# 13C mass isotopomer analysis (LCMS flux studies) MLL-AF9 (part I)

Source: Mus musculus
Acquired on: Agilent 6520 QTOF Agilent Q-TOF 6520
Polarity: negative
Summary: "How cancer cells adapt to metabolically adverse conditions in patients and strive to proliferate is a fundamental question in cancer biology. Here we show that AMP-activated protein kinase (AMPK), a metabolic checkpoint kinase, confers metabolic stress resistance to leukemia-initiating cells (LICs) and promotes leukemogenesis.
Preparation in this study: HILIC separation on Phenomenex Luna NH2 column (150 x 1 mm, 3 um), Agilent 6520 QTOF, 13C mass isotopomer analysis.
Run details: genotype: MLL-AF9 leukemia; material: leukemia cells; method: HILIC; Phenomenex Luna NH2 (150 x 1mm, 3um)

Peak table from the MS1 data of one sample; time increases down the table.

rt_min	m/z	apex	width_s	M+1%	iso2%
10.14	636.213	4.7e3	392	-	-
10.14	111.018	3.5e3	26	-	-
10.14	215.037	1.7e3	9	-	-
10.14	773.531	1.4e3	179	-	-
10.16	189.085	1.6e3	18	-	-
10.16	423.090	1.3e3	10	-	-
10.18	445.131	2.1e3	124	-	-
10.18	517.149	1.4e3	100	-	-
10.18	515.278	1.2e3	19	-	-
10.19	798.546	1.6e3	62	-	-
10.19	185.056	1.6e3	34	-	-
10.19	463.201	1.3e3	13	38	-
10.21	248.045	1.8e3	22	-	-
10.23	263.073	1.8e3	6	-	-
10.24	695.175	1.9e3	122	-	-
10.24	716.516	1.6e3	142	-	-
10.24	771.537	1.5e3	95	-	-
10.26	194.038	3.7e3	42	-	-
10.26	195.036	1.3e3	10	-	-
10.29	189.082	1.3e3	17	-	-
10.31	715.510	5.1e3	146	-	-
10.31	289.061	1.8e3	32	-	-
10.34	261.056	2.5e3	30	-	-
10.34	772.528	2.3e3	162	-	-
10.34	195.812	1.9e3	6	-	-
10.34	389.120	1.8e3	19	-	-
10.34	199.168	1.2e3	39	-	-
10.36	208.027	1.7e3	60	-	-
10.36	176.048	1.6e3	32	-	-
10.36	330.126	1.4e3	10	-	-
10.38	173.056	5.7e3	61	-	-
10.38	580.081	1.7e3	77	-	-
10.38	745.553	1.6e3	103	-	-
10.39	465.148	3.1e3	8	-	-
10.39	210.999	2.1e3	44	-	-
10.41	598.282	1.3e3	28	-	-
10.41	273.136	1.3e3	7	-	-
10.43	793.576	2.7e3	162	-	-
10.43	256.082	2.3e3	15	-	-
10.43	638.209	2.2e3	216	-	-
